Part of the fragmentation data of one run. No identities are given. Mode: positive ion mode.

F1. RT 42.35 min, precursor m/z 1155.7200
MZ | rel_int
666.2911 | 999
1137.9611 | 838
1043.8564 | 800
1147.5576 | 617
1096.0125 | 594
1121.8411 | 572
853.7927 | 567
801.5750 | 537
1150.2529 | 516
873.8353 | 512

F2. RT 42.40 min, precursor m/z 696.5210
MZ | rel_int
210.2673 | 999
364.4507 | 215
678.7354 | 115
679.7661 | 65
211.0336 | 47
184.2086 | 46
636.7353 | 42
637.7267 | 33
638.6223 | 29
555.8158 | 24

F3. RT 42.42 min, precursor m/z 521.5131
MZ | rel_int
504.5739 | 999
465.5357 | 581
491.7308 | 514
211.2471 | 258
475.6848 | 253
485.7057 | 195
257.2869 | 175
195.1038 | 139
476.6527 | 111
337.4200 | 109

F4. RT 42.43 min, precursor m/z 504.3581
MZ | rel_int
448.4822 | 999
486.6826 | 745
487.5952 | 629
485.7391 | 313
444.4518 | 198
446.5489 | 97
387.7110 | 79
281.9875 | 76
459.7191 | 72
470.6879 | 70

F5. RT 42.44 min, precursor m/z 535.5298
MZ | rel_int
479.4291 | 999
519.2015 | 854
517.6129 | 390
503.2606 | 262
490.5058 | 260
281.1434 | 168
299.2947 | 82
423.4096 | 78
489.5573 | 76
475.5721 | 74

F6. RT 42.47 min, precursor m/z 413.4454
MZ | rel_int
327.3498 | 999
398.4245 | 340
203.2049 | 300
302.3250 | 292
275.8048 | 270
337.4181 | 269
372.4539 | 255
329.3857 | 253
187.9732 | 233
175.2018 | 233

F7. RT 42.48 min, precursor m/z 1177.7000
MZ | rel_int
886.6132 | 999
885.6105 | 432
884.6068 | 149
1133.7196 | 88
1177.7098 | 65
1159.7001 | 26
724.5592 | 21

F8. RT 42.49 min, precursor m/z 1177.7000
MZ | rel_int
886.9131 | 999
885.9581 | 450
884.9381 | 139
1160.0641 | 51
887.6735 | 45
1134.1410 | 25

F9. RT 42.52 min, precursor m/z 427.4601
MZ | rel_int
371.3617 | 999
409.4964 | 491
269.3156 | 210
315.3703 | 143
410.4557 | 96
311.3774 | 38
372.4050 | 37
301.2528 | 27
129.1353 | 22
203.2351 | 22

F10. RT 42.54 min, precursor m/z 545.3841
MZ | rel_int
527.6179 | 999
489.3380 | 898
526.6705 | 188
433.6841 | 181
528.6666 | 119
490.0874 | 117
498.4215 | 101
487.5875 | 96
485.7662 | 94
123.1611 | 92

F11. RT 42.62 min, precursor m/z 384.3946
MZ | rel_int
338.3637 | 999
103.0814 | 646
141.9407 | 479
327.2727 | 384
320.6634 | 313
300.3446 | 287
314.3716 | 227
256.0764 | 194
359.1806 | 187
209.2091 | 173

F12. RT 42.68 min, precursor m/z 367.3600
MZ | rel_int
311.3831 | 999
283.3311 | 668
255.3059 | 651
241.3046 | 594
309.3755 | 378
199.2177 | 302
213.1554 | 290
167.1994 | 147
157.1583 | 141
223.2619 | 127

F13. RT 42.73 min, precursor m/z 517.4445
MZ | rel_int
405.4233 | 999
363.4238 | 170
502.5777 | 117
406.0800 | 63
461.4445 | 28

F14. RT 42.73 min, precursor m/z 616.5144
MZ | rel_int
558.4625 | 999
123.1173 | 563
141.1273 | 343
364.1752 | 286
124.1201 | 191
363.1724 | 171
142.1313 | 111
420.2427 | 94
137.0907 | 77
343.2163 | 77

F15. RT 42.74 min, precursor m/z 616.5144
MZ | rel_int
558.6082 | 999
598.6904 | 970
476.4965 | 647
599.5571 | 521
503.5786 | 360
597.7888 | 330
475.4396 | 276
141.1746 | 236
559.7247 | 227
570.9284 | 224

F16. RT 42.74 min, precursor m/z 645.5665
MZ | rel_int
558.4627 | 999
292.2014 | 124
228.1946 | 41
362.1161 | 35
540.4463 | 34
123.1170 | 31
627.5347 | 30
163.8723 | 29
610.0098 | 29
410.2681 | 27

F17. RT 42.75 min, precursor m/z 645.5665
MZ | rel_int
558.6782 | 999
627.6086 | 288
628.5580 | 285
587.6951 | 140
589.7330 | 69
585.7150 | 53
559.6884 | 47
533.6317 | 42
569.6608 | 32
600.6696 | 32

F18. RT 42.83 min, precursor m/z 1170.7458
MZ | rel_int
1154.2491 | 999
877.7192 | 361
849.8616 | 310
564.6343 | 264
1152.3048 | 250
887.6580 | 240
650.6248 | 208
349.9186 | 199
882.8547 | 199
960.5950 | 192

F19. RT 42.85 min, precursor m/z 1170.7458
MZ | rel_int
1026.5645 | 999
1030.8024 | 885
1120.4985 | 874
885.9884 | 782
879.8802 | 743
986.8799 | 609
718.0535 | 572
1111.0114 | 506
1152.7355 | 464
489.5073 | 456

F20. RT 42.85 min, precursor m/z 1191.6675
MZ | rel_int
261.0283 | 999
542.3001 | 631
900.5814 | 563
279.0390 | 346
321.0496 | 157
380.2477 | 143
170.9965 | 68
1191.6722 | 64
392.2489 | 43
1147.6893 | 35

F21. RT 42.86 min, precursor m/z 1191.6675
MZ | rel_int
900.8154 | 999
542.4332 | 278
1173.9423 | 154
780.6920 | 101
882.8317 | 44
662.5809 | 31
380.3518 | 29
762.7457 | 22
261.0787 | 20

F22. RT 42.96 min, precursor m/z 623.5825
MZ | rel_int
286.3133 | 999
567.5111 | 473
547.6275 | 455
605.6732 | 447
606.7097 | 290
578.7427 | 127
563.6380 | 116
565.6755 | 94
511.5203 | 77
549.7088 | 77

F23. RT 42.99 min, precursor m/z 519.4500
MZ | rel_int
406.4778 | 999
407.4671 | 498
503.6136 | 305
405.4971 | 272
504.5764 | 128
501.6575 | 35
502.7461 | 27
463.4272 | 21
252.2735 | 21

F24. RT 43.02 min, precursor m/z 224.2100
MZ | rel_int
124.1211 | 999
138.0981 | 804
167.1651 | 471
164.1864 | 159
181.1801 | 121
182.1888 | 39
208.2669 | 35
188.2079 | 29
180.1347 | 21

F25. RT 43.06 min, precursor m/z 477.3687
MZ | rel_int
459.5407 | 999
421.4461 | 233
460.5015 | 152
458.5143 | 109
417.4601 | 67
447.5123 | 64
140.1296 | 56
393.4580 | 41
420.4725 | 34
445.5114 | 32

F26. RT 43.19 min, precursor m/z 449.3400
MZ | rel_int
393.4274 | 999
123.1265 | 126
392.4153 | 82
430.6983 | 80
333.3966 | 72
109.1243 | 70
309.3385 | 65
375.4540 | 61
433.4069 | 52
394.3193 | 33

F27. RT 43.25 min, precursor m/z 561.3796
MZ | rel_int
543.6907 | 999
542.7078 | 321
544.6384 | 191
505.6008 | 179
503.6517 | 150
448.6632 | 135
525.7169 | 114
504.6773 | 97
501.5681 | 92
489.7962 | 65

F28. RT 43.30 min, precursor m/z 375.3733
MZ | rel_int
357.4137 | 999
135.0627 | 307
189.1713 | 303
358.3734 | 192
175.1612 | 157
317.3256 | 117
207.2285 | 108
245.2897 | 98
259.2554 | 73
315.7050 | 71

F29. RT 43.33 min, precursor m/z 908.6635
MZ | rel_int
255.2578 | 999
227.2285 | 663
891.8329 | 258
515.4522 | 42
487.5090 | 30
227.9996 | 26
256.0115 | 26
559.5175 | 24

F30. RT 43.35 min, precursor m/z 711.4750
MZ | rel_int
694.6190 | 999
693.7539 | 299
655.5903 | 263
653.6436 | 182
517.6836 | 110
575.7753 | 103
692.9266 | 99
476.4850 | 80
651.6082 | 74
652.7240 | 74

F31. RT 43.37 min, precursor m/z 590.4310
MZ | rel_int
573.6439 | 999
572.6705 | 793
571.7869 | 326
503.4544 | 210
531.6888 | 154
530.5138 | 127
534.0132 | 119
534.8558 | 112
555.2931 | 96
532.6357 | 85

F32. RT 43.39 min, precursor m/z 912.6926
MZ | rel_int
255.3223 | 999
227.2890 | 715
895.9745 | 87
827.6609 | 54
387.4183 | 40
359.3681 | 37
299.3495 | 36
271.3201 | 26
894.7485 | 24

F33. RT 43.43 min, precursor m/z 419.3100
MZ | rel_int
275.1923 | 999
149.0308 | 435
127.0993 | 383
293.2632 | 327
363.4067 | 88
179.1107 | 51
400.1945 | 30
383.4401 | 30
167.2030 | 26

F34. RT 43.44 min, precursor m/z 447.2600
MZ | rel_int
391.2038 | 999
363.1721 | 420
307.1092 | 187
447.2643 | 162
132.1383 | 144
335.1403 | 110
133.1418 | 82
315.3450 | 50
391.2776 | 50
135.0803 | 46

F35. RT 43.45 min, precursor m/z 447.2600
MZ | rel_int
391.3565 | 999
431.2664 | 66
334.4128 | 36
363.2808 | 26
428.5124 | 21

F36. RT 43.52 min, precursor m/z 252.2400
MZ | rel_int
180.2086 | 999
138.1836 | 294
153.1677 | 260
140.1845 | 188
195.2398 | 110
180.9451 | 33
234.1605 | 22

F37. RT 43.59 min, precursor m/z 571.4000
MZ | rel_int
553.6605 | 999
552.7960 | 449
515.5097 | 253
554.5864 | 162
513.6745 | 159
527.6281 | 142
514.5475 | 126
563.2632 | 72
511.5524 | 71
496.6019 | 69

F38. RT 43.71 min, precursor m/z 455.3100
MZ | rel_int
437.5203 | 999
413.4989 | 531
399.4901 | 286
245.2154 | 270
385.4537 | 235
438.5058 | 182
217.1856 | 161
287.3154 | 133
397.4843 | 109
398.4437 | 91

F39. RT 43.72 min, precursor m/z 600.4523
MZ | rel_int
582.6899 | 999
583.5983 | 654
513.4655 | 598
581.7380 | 320
543.5011 | 315
544.6263 | 302
558.5888 | 230
315.3813 | 214
542.5847 | 189
377.4571 | 179

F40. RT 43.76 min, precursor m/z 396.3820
MZ | rel_int
340.3441 | 999
129.0256 | 834
111.0971 | 584
377.6700 | 242
269.1369 | 193
337.7170 | 151
123.1591 | 59
323.4009 | 58
125.1114 | 53
112.1192 | 43

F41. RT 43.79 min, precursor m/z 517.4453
MZ | rel_int
405.4634 | 999
406.1947 | 56
461.4514 | 43

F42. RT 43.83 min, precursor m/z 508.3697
MZ | rel_int
491.5765 | 999
450.4756 | 185
424.3945 | 162
478.5700 | 161
448.8070 | 143
448.1860 | 142
493.6648 | 128
185.1702 | 122
464.6823 | 119
422.6642 | 110

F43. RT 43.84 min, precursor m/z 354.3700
MZ | rel_int
103.1049 | 999
175.1192 | 606
337.3694 | 448
309.3743 | 252
256.3069 | 46
267.2948 | 26

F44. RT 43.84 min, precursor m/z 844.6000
MZ | rel_int
184.0732 | 999
283.0188 | 826
227.2006 | 172
562.4908 | 168
284.0230 | 118
199.1692 | 86
146.9826 | 53
264.2675 | 52
171.1378 | 41
133.0857 | 33

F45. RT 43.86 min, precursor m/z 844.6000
MZ | rel_int
826.8098 | 999
730.7605 | 266
810.8080 | 244
584.7415 | 142
283.0992 | 136
562.5193 | 119
759.8308 | 111
732.8597 | 93
659.8789 | 92
690.5397 | 91

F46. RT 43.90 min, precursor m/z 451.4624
MZ | rel_int
155.1598 | 999
395.3769 | 797
123.1665 | 552
391.4699 | 232
432.6563 | 204
155.8746 | 114
183.2098 | 88
389.6568 | 71
407.6555 | 64
181.1691 | 61

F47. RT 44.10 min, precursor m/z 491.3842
MZ | rel_int
460.5541 | 999
472.6542 | 952
463.6572 | 931
123.1653 | 444
459.6687 | 287
109.1234 | 262
407.4363 | 257
369.4365 | 251
482.9608 | 237
447.6554 | 217

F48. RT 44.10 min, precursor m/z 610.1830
MZ | rel_int
355.0701 | 999
285.0097 | 289
255.2318 | 277
221.0843 | 249
299.0618 | 228
149.0449 | 163
239.0949 | 152
281.0513 | 125
415.0366 | 96
400.9850 | 91

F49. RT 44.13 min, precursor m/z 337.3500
MZ | rel_int
109.1253 | 999
97.0676 | 796
123.1442 | 784
111.1510 | 723
81.1045 | 454
320.3427 | 422
99.1340 | 196
183.2102 | 170
175.2267 | 135
291.2866 | 129

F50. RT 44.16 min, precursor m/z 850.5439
MZ | rel_int
184.0734 | 999
667.5270 | 493
792.4828 | 255
763.4825 | 102
709.5452 | 80
665.5088 | 75
791.5146 | 66
435.1889 | 53
309.2817 | 53
146.9826 | 52

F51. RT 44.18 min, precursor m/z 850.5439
MZ | rel_int
791.8025 | 999
792.8005 | 730
832.7777 | 588
763.6973 | 444
765.7292 | 300
790.9141 | 230
667.8234 | 180
738.8184 | 163
665.7358 | 134
737.7750 | 120

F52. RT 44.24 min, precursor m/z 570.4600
MZ | rel_int
369.3560 | 999
368.3528 | 429
570.4633 | 424
123.1170 | 403
370.3589 | 209
124.1203 | 164
329.3248 | 77
312.2978 | 68
395.3716 | 46
328.3212 | 44

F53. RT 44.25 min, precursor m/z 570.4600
MZ | rel_int
370.4439 | 999
371.1345 | 91
123.1622 | 89
241.2351 | 49
552.6644 | 47
242.2695 | 35
284.3039 | 29
285.3052 | 22

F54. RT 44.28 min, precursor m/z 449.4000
MZ | rel_int
393.4758 | 999
123.1435 | 519
430.7397 | 229
151.1997 | 223
109.1414 | 193
403.6843 | 177
432.6732 | 149
389.4700 | 138
137.1800 | 106
265.3181 | 72

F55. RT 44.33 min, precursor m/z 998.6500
MZ | rel_int
981.0436 | 999
878.8176 | 670
913.7904 | 212
887.3630 | 201
492.8129 | 189
940.9749 | 163
853.6670 | 146
493.7288 | 144
494.6523 | 131
855.6211 | 129

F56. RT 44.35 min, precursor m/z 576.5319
MZ | rel_int
464.5411 | 999
352.4021 | 104
558.6746 | 85
557.6918 | 38
517.6648 | 27
559.6528 | 26

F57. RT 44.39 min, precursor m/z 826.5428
MZ | rel_int
808.7532 | 999
184.0513 | 895
641.8154 | 427
714.8038 | 258
739.7988 | 252
767.7163 | 237
713.8146 | 190
685.8462 | 183
809.9049 | 148
783.7931 | 125

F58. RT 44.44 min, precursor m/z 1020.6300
MZ | rel_int
1020.6359 | 999
857.5802 | 153
858.5824 | 83
856.5751 | 26

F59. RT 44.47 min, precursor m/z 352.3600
MZ | rel_int
334.4023 | 999
240.2561 | 908
226.2786 | 799
198.2387 | 623
170.1538 | 419
97.1169 | 380
156.1638 | 307
139.1533 | 135
142.1758 | 132
123.1122 | 123

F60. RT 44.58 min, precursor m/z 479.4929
MZ | rel_int
140.1035 | 999
461.5662 | 579
434.4977 | 286
423.4661 | 217
341.4154 | 29
123.1240 | 29

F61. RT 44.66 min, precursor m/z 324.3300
MZ | rel_int
307.2961 | 999
279.3188 | 852
264.2721 | 814
265.2429 | 480
308.0055 | 179
239.2695 | 178
252.2666 | 172
182.2222 | 147
300.2346 | 145
297.2484 | 138

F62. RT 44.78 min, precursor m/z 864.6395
MZ | rel_int
255.2802 | 999
227.2510 | 726
847.8021 | 339
846.7192 | 60
487.4177 | 49
805.7561 | 41
515.5703 | 38
256.0334 | 38
227.9822 | 23
485.3287 | 21

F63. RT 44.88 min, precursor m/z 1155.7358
MZ | rel_int
791.8003 | 999
1126.0150 | 868
891.3281 | 808
1017.3276 | 798
1093.0966 | 639
778.0463 | 614
970.6224 | 596
1011.6602 | 576
863.1654 | 563
789.8312 | 562

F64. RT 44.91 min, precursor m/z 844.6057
MZ | rel_int
826.8196 | 999
482.4517 | 329
481.4144 | 327
810.8411 | 290
484.4743 | 181
483.4868 | 145
227.2801 | 115
659.9113 | 107
730.7577 | 104
690.7595 | 97

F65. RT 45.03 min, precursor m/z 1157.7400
MZ | rel_int
255.2567 | 999
256.3018 | 356
1141.0688 | 263
1105.4984 | 127
809.2041 | 101
1045.1241 | 101
901.7933 | 82
877.6628 | 81
827.6702 | 68
1126.1520 | 64

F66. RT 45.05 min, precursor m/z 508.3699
MZ | rel_int
490.6600 | 999
462.6627 | 248
491.6609 | 192
315.8101 | 105
472.5684 | 94
451.5374 | 52
493.4995 | 43
340.3957 | 35
480.7092 | 35
449.7732 | 29

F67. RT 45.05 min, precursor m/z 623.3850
MZ | rel_int
511.2613 | 999
455.1985 | 605
567.3237 | 248
399.1361 | 88
623.3884 | 22

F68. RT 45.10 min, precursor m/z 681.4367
MZ | rel_int
569.6381 | 999
663.7734 | 535
662.7914 | 326
625.7642 | 227
623.8463 | 214
624.6507 | 204
184.2336 | 180
593.7400 | 154
423.5196 | 135
645.6182 | 132

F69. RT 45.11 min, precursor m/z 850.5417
MZ | rel_int
791.7799 | 999
832.9746 | 310
790.8713 | 235
763.6183 | 224
301.1506 | 202
184.0406 | 165
792.7899 | 159
738.7374 | 127
665.8011 | 120
833.9576 | 104

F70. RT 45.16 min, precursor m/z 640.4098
MZ | rel_int
622.6030 | 999
623.6523 | 717
584.6859 | 293
582.7163 | 239
580.7595 | 137
577.5375 | 116
595.8134 | 95
566.7255 | 91
559.7967 | 88
464.6534 | 87

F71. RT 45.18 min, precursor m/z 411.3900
MZ | rel_int
115.1377 | 999
171.1759 | 495
185.2172 | 494
243.2872 | 324
394.4524 | 95
127.1273 | 64
171.8841 | 52
382.3430 | 42
141.1735 | 40
217.1479 | 36

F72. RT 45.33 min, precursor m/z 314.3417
MZ | rel_int
143.9764 | 999
281.1353 | 725
275.3251 | 458
257.8290 | 447
99.9673 | 318
286.3036 | 301
265.2967 | 245
205.9487 | 235

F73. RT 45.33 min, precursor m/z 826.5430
MZ | rel_int
184.0874 | 999
808.8862 | 464
641.8015 | 307
685.8507 | 242
739.7296 | 160
314.7274 | 155
799.8477 | 146
526.8723 | 142
568.7103 | 140
504.9505 | 122

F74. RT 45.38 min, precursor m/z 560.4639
MZ | rel_int
363.4165 | 999
448.4855 | 885
486.5406 | 488
542.6231 | 284
500.6025 | 215
503.7734 | 127
251.2462 | 116
541.8298 | 115
138.1531 | 89
543.5308 | 79

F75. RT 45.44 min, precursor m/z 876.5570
MZ | rel_int
791.4819 | 999
184.0733 | 591
308.9727 | 268
435.1864 | 190
463.2215 | 190
283.0193 | 149
818.4998 | 109
268.9806 | 98
718.8032 | 80
782.2048 | 72

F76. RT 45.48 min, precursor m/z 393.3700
MZ | rel_int
376.4487 | 999
281.3500 | 442
253.3145 | 408
183.2193 | 218
225.2845 | 209
137.1628 | 183
211.2223 | 162
109.1424 | 150
193.1807 | 149
151.1617 | 149

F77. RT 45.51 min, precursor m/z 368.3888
MZ | rel_int
340.4091 | 999
100.0408 | 213
327.2506 | 195
256.3240 | 190
296.6976 | 165
109.1401 | 161
336.3763 | 97
313.2009 | 94

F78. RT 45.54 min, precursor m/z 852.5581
MZ | rel_int
287.0717 | 999
834.7397 | 770
793.8883 | 502
667.7885 | 312
765.6510 | 270
794.7078 | 211
711.3119 | 192
767.7855 | 183
792.8518 | 159
816.8018 | 135

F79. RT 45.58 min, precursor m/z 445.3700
MZ | rel_int
429.2786 | 999
428.4615 | 101
399.6727 | 56
341.2778 | 53
430.1226 | 52
139.1737 | 41
375.6655 | 35
121.0696 | 33
386.6944 | 33
403.7418 | 32

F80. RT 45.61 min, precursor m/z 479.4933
MZ | rel_int
140.1606 | 999
461.5496 | 651
460.5392 | 521
405.4837 | 276
404.4905 | 229
423.5176 | 145
434.4619 | 122
406.3918 | 24
421.5074 | 23

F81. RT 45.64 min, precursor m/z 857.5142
MZ | rel_int
283.1577 | 999
597.7184 | 676
575.6927 | 470
615.7094 | 80
283.9816 | 45
672.9224 | 30
265.1189 | 21

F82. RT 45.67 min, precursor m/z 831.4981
MZ | rel_int
283.0800 | 999
549.6494 | 375
571.5927 | 372
589.7427 | 55
646.6937 | 50
813.7896 | 39
265.0929 | 26
283.9296 | 25

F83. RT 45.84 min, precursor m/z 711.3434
MZ | rel_int
694.4951 | 999
693.8472 | 157
475.4129 | 59
575.6877 | 49
692.7397 | 46
337.3831 | 34
655.6478 | 22

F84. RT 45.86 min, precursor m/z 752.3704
MZ | rel_int
390.3962 | 999
734.7991 | 575
184.0991 | 488
363.4503 | 288
611.7368 | 223
692.7434 | 214
733.8090 | 181
693.7888 | 153
735.7574 | 69
653.6589 | 65

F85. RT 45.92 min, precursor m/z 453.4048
MZ | rel_int
397.4672 | 999
96.1114 | 579
436.5273 | 192
408.6541 | 158
378.8116 | 54
424.7754 | 43
398.3650 | 40
392.8231 | 33
253.2133 | 30
340.4161 | 29

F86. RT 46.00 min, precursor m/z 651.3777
MZ | rel_int
595.5077 | 999
475.5252 | 462
419.4045 | 409
363.3470 | 145
445.4196 | 137
177.2014 | 100
529.5367 | 42
474.8568 | 40
149.1212 | 39
633.7195 | 35

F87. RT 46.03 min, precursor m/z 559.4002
MZ | rel_int
541.6456 | 999
502.8163 | 692
540.7430 | 265
503.6066 | 230
542.6849 | 207
501.5915 | 163
485.4951 | 48
513.7426 | 48
523.8035 | 45
447.1567 | 45

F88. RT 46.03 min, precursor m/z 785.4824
MZ | rel_int
184.0733 | 999
363.1718 | 738
419.2343 | 409
307.1090 | 81
475.2958 | 76
185.0766 | 75
313.1189 | 45
671.3702 | 43
600.5054 | 37
644.5328 | 36

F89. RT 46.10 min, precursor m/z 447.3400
MZ | rel_int
307.2592 | 999
289.1518 | 581
141.1763 | 513
431.2140 | 251
391.4106 | 141
99.1250 | 85
321.3941 | 84
149.0551 | 73
167.1528 | 68
132.0017 | 37

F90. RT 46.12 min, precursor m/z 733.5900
MZ | rel_int
592.6815 | 999
675.7751 | 640
184.1536 | 474
548.7220 | 467
715.9231 | 430
715.2809 | 216
698.1808 | 187
716.8000 | 161
722.0437 | 161
678.7329 | 147

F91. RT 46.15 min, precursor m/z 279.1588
MZ | rel_int
205.0766 | 999
149.0549 | 174
205.7815 | 123

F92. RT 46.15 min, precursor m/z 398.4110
MZ | rel_int
380.3887 | 999
368.3894 | 725
342.2277 | 400
300.3257 | 141
338.3441 | 115
350.3775 | 104
286.1647 | 97
285.1624 | 61
102.0909 | 55
352.3596 | 51

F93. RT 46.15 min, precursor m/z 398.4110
MZ | rel_int
342.3417 | 999
381.4253 | 530
341.3842 | 225
299.2614 | 140
343.2442 | 65
356.6544 | 42
366.4345 | 35
370.3499 | 30
255.0764 | 22
337.6884 | 22

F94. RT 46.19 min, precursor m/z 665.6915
MZ | rel_int
647.7627 | 999
609.6991 | 905
648.6720 | 385
608.8397 | 294
630.8268 | 252
541.6672 | 249
607.7218 | 248
605.8329 | 248
620.8555 | 136
553.7683 | 115

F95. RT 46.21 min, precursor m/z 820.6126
MZ | rel_int
255.2892 | 999
227.2435 | 759
803.7891 | 471
802.8226 | 138
481.3986 | 111
482.3940 | 111
459.4040 | 57
487.4452 | 43
515.5166 | 39
460.4489 | 29

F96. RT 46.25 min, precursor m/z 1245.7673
MZ | rel_int
1043.0079 | 999
718.9557 | 578
1134.3977 | 425
405.7560 | 350
1088.0886 | 326
1227.9855 | 313
653.6118 | 310
555.8857 | 295
1114.6492 | 286
902.9622 | 285

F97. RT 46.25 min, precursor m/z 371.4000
MZ | rel_int
195.0360 | 999
116.9681 | 234
268.9496 | 75
310.9967 | 67
329.0073 | 51
171.1124 | 37
301.3305 | 31
353.0441 | 23
118.9838 | 22
159.0150 | 21

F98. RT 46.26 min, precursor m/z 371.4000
MZ | rel_int
329.1368 | 999
355.1368 | 850
353.3326 | 616
259.2887 | 456
315.2559 | 316
195.1237 | 232
245.2286 | 178
241.2097 | 116
203.1056 | 111
311.3300 | 108

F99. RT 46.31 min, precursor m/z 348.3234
MZ | rel_int
331.3847 | 999
292.0449 | 486
220.2342 | 364
151.1985 | 353
267.0139 | 307
319.0024 | 273
136.0838 | 237
217.1635 | 220
207.2342 | 210
339.9504 | 206

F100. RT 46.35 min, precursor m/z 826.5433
MZ | rel_int
184.0733 | 999
227.2006 | 155
255.2316 | 151
256.2357 | 91
228.2043 | 86
125.0004 | 25
229.2066 | 22
257.2393 | 21

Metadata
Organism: Homo sapiens
Instrument: LTQ Orbitrap Velos
Study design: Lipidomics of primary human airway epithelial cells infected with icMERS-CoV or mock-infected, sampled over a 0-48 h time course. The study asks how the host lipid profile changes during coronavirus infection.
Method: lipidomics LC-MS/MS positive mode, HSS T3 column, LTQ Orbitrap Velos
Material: primary human airway epithelial cells
Time: 48 h
Treatment: icMERS-CoV infection
Data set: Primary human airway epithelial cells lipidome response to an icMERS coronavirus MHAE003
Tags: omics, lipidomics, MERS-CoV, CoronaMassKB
